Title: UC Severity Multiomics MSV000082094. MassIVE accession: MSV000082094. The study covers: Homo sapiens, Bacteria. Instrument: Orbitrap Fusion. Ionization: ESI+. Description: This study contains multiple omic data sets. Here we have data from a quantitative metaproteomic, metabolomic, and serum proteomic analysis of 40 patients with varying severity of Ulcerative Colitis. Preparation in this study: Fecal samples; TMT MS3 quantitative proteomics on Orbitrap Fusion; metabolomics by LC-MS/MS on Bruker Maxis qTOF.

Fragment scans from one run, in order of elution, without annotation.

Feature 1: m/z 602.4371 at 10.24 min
mzs = np.array([109.103, 123.041, 193.079, 195.101, 197.081, 207.139, 211.095, 226.087, 376.177, 488.295, 490.318, 491.317, 600.424, 602.440])
intensities = np.array([5, 5, 7, 18, 5, 5, 6, 5, 7, 13, 18, 9, 25, 100])

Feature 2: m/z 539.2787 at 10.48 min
mzs = np.array([109.100, 123.040, 133.103, 193.082, 209.079, 221.115, 235.132, 237.112, 251.125, 281.098, 281.294, 282.277, 283.278, 299.304])
intensities = np.array([7, 12, 7, 9, 11, 7, 7, 7, 7, 7, 16, 100, 21, 12])

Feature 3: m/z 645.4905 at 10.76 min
mzs = np.array([177.088, 178.089, 181.084, 193.118, 207.098, 255.119, 265.178, 309.203, 313.161, 329.150, 330.164, 337.233, 338.235, 341.157])
intensities = np.array([100, 22, 10, 18, 10, 10, 12, 29, 11, 13, 8, 15, 9, 7])

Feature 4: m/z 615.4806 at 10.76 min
mzs = np.array([137.057, 169.046, 177.087, 178.093, 181.084, 183.063, 193.119, 235.128, 237.107, 293.165, 295.159, 309.202, 325.151, 337.233])
intensities = np.array([9, 7, 100, 8, 6, 7, 46, 6, 9, 8, 7, 11, 7, 22])

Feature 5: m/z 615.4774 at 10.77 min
mzs = np.array([123.040, 177.088, 178.092, 179.064, 181.085, 193.120, 241.072, 309.203, 313.159, 337.229, 469.352, 497.383])
intensities = np.array([5, 100, 9, 6, 5, 51, 4, 14, 6, 18, 9, 5])

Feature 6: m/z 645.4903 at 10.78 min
mzs = np.array([177.088, 178.088, 179.103, 193.119, 211.095, 255.116, 256.116, 265.176, 309.201, 329.161, 337.229, 397.287, 469.348, 470.353])
intensities = np.array([100, 9, 5, 25, 5, 6, 5, 12, 31, 6, 24, 5, 5, 4])

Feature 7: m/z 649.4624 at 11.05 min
mzs = np.array([123.042, 190.121, 213.074, 237.106, 286.147, 304.161, 305.138, 350.158, 535.327, 537.351, 538.339, 589.448, 647.453, 649.467])
intensities = np.array([9, 13, 30, 7, 20, 13, 8, 9, 8, 11, 13, 10, 30, 100])

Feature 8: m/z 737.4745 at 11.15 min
mzs = np.array([123.040, 137.059, 165.085, 181.081, 193.081, 195.098, 197.072, 223.097, 283.116, 308.157, 327.154, 378.263, 421.224, 737.484])
intensities = np.array([6, 6, 6, 12, 10, 6, 11, 6, 11, 15, 5, 6, 6, 100])

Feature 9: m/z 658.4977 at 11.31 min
mzs = np.array([123.043, 137.057, 195.103, 197.091, 309.155, 327.129, 329.151, 341.153, 387.192, 434.247, 544.345, 546.365, 656.481, 658.491])
intensities = np.array([10, 9, 8, 8, 8, 9, 16, 11, 11, 8, 20, 20, 61, 100])

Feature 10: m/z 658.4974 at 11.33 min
mzs = np.array([237.103, 251.114, 267.109, 293.132, 351.176, 370.234, 433.240, 434.244, 544.347, 545.354, 546.369, 547.375, 656.480, 658.492])
intensities = np.array([5, 5, 6, 6, 8, 5, 7, 7, 11, 7, 27, 5, 44, 100])

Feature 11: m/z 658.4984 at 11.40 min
mzs = np.array([181.081, 197.075, 209.079, 237.110, 239.120, 313.156, 323.143, 369.187, 434.247, 546.372, 547.379, 655.549, 656.490, 658.500])
intensities = np.array([3, 4, 3, 3, 3, 4, 3, 3, 6, 24, 5, 2, 6, 100])

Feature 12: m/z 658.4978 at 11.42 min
mzs = np.array([123.043, 179.063, 181.080, 221.086, 237.109, 251.112, 255.118, 299.147, 313.161, 371.199, 434.243, 546.373, 547.376, 658.502])
intensities = np.array([10, 5, 4, 3, 5, 4, 4, 3, 5, 4, 4, 31, 6, 100])

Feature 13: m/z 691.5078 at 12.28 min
mzs = np.array([123.044, 165.049, 179.100, 195.096, 211.099, 251.125, 255.128, 295.159, 329.160, 336.190, 436.300, 577.373, 579.386, 689.517])
intensities = np.array([87, 42, 38, 48, 62, 48, 43, 41, 56, 47, 37, 73, 64, 100])

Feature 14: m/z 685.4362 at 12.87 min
mzs = np.array([137.056, 195.098, 197.080, 207.100, 221.107, 251.125, 255.118, 267.117, 293.138, 311.141, 329.155, 367.168, 381.197, 685.434])
intensities = np.array([1, 1, 1, 1, 1, 1, 1, 1, 1, 1, 1, 1, 1, 100])

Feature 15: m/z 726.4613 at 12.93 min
mzs = np.array([685.433, 686.436, 687.442])
intensities = np.array([100, 44, 10])

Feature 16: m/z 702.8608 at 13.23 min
mzs = np.array([158.964, 184.073, 205.043, 226.947, 227.954, 352.890, 362.923, 363.929, 430.908])
intensities = np.array([17, 19, 4, 100, 4, 4, 23, 5, 4])
